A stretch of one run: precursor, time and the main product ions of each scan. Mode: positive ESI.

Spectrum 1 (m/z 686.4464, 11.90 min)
203.127 / 3; 380.250 / 3; 394.243 / 5; 417.236 / 3; 452.282 / 4; 475.290 / 5; 481.309 / 3; 510.323 / 4; 568.369 / 4; 591.372 / 6; 671.120 / 6; 686.447 / 100

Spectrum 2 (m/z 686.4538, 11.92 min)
87.044 / 5; 177.027 / 2; 365.107 / 4; 417.248 / 4; 452.285 / 5; 475.293 / 2; 481.311 / 3; 505.344 / 3; 510.320 / 4; 533.334 / 2; 534.332 / 3; 591.371 / 4; 651.426 / 3; 670.778 / 4; 671.114 / 6; 671.438 / 5; 683.430 / 3; 686.452 / 100

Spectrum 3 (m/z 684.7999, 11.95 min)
87.045 / 47; 186.132 / 50; 200.126 / 44; 371.241 / 49; 389.258 / 64; 394.246 / 54; 409.266 / 67; 417.253 / 49; 439.292 / 46; 452.280 / 56; 467.309 / 60; 475.280 / 43; 496.326 / 57; 505.330 / 60; 510.327 / 65; 525.351 / 51; 559.520 / 43; 568.365 / 52; 649.416 / 38; 670.789 / 73; 671.101 / 40; 671.458 / 53; 682.122 / 83; 682.459 / 100; 682.801 / 91

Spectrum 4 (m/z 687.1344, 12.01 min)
157.118 / 2; 233.176 / 3; 313.202 / 2; 351.228 / 2; 380.244 / 4; 380.752 / 3; 389.249 / 2; 409.275 / 2; 438.288 / 2; 447.297 / 4; 452.283 / 2; 467.308 / 4; 496.327 / 3; 496.830 / 2; 505.338 / 3; 525.359 / 2; 539.856 / 2; 559.529 / 2; 563.379 / 2; 591.375 / 2; 597.394 / 2; 621.408 / 2; 671.123 / 2; 679.456 / 3; 685.437 / 15; 687.134 / 100

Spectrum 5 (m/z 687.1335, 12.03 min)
117.091 / 2; 157.103 / 2; 175.126 / 2; 215.145 / 2; 273.188 / 2; 351.223 / 2; 365.100 / 2; 371.247 / 1; 380.239 / 2; 389.251 / 2; 409.270 / 3; 409.782 / 2; 417.256 / 1; 438.289 / 5; 438.798 / 2; 447.287 / 3; 467.301 / 2; 467.806 / 2; 481.299 / 2; 496.325 / 3; 554.890 / 2; 563.377 / 2; 621.412 / 2; 622.433 / 2; 671.106 / 2; 679.456 / 2; 685.433 / 13; 687.136 / 100

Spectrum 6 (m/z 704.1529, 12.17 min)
87.042 / 64; 184.983 / 37; 200.119 / 41; 359.203 / 45; 365.108 / 68; 394.240 / 46; 417.237 / 41; 423.264 / 60; 475.286 / 95; 481.799 / 41; 510.827 / 39; 568.374 / 45; 649.405 / 40; 690.124 / 67; 690.469 / 100; 690.787 / 61

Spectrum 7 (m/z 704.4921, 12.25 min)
87.045 / 25; 117.087 / 30; 226.955 / 28; 365.105 / 100; 389.246 / 27; 438.292 / 28; 496.331 / 31; 530.339 / 34; 533.334 / 38; 690.475 / 43; 701.464 / 45; 702.138 / 34

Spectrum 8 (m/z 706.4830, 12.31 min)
117.092 / 3; 186.122 / 2; 215.149 / 2; 365.104 / 4; 380.245 / 2; 380.747 / 2; 389.252 / 3; 438.287 / 3; 438.792 / 3; 447.288 / 3; 467.300 / 3; 496.328 / 3; 505.336 / 4; 525.348 / 2; 680.465 / 4; 690.116 / 2; 704.497 / 5; 706.482 / 100

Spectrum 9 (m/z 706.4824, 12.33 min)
186.127 / 3; 313.202 / 3; 365.109 / 6; 380.242 / 4; 409.273 / 4; 438.292 / 3; 438.781 / 3; 467.304 / 4; 496.330 / 2; 505.339 / 3; 621.423 / 3; 679.446 / 3; 686.804 / 2; 704.504 / 7; 706.483 / 100

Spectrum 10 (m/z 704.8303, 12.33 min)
365.103 / 100; 380.241 / 47; 438.794 / 57; 496.336 / 56; 563.380 / 70; 679.454 / 59; 701.481 / 74; 701.810 / 71; 702.142 / 69; 702.831 / 43

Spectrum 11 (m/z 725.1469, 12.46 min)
148.997 / 26; 200.121 / 4; 365.110 / 4; 394.242 / 4; 417.247 / 5; 423.266 / 4; 452.275 / 5; 475.282 / 5; 481.307 / 5; 510.834 / 4; 539.344 / 7; 568.366 / 6; 575.504 / 4; 591.362 / 4; 597.483 / 5; 598.488 / 5; 599.501 / 11; 600.508 / 5; 603.538 / 5; 685.437 / 8; 686.446 / 7; 706.162 / 5; 707.462 / 4; 709.798 / 6; 721.463 / 4; 723.497 / 6; 725.145 / 100

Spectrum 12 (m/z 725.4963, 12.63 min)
148.996 / 28; 203.050 / 5; 496.329 / 8; 597.478 / 9; 599.503 / 10; 685.440 / 12; 686.443 / 6; 723.492 / 17; 725.495 / 100

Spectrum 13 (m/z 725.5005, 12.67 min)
148.998 / 24; 186.124 / 7; 409.264 / 5; 496.831 / 5; 525.340 / 5; 578.523 / 5; 597.483 / 6; 599.494 / 13; 621.417 / 5; 721.829 / 5; 723.487 / 8; 725.498 / 100

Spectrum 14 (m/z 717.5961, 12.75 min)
409.765 / 4; 439.384 / 4; 467.408 / 5; 489.394 / 5; 495.444 / 6; 496.439 / 5; 517.421 / 5; 717.602 / 100

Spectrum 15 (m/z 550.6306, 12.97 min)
550.532 / 4; 550.630 / 100

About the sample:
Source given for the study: food metagenome
Instrument: maXis
Preparation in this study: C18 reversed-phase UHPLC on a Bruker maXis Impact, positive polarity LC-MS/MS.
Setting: food
Material: nectarine
Method: maXis Impact C18 RP-UHPLC positive mode
Project: GFOP CMI workshop test data
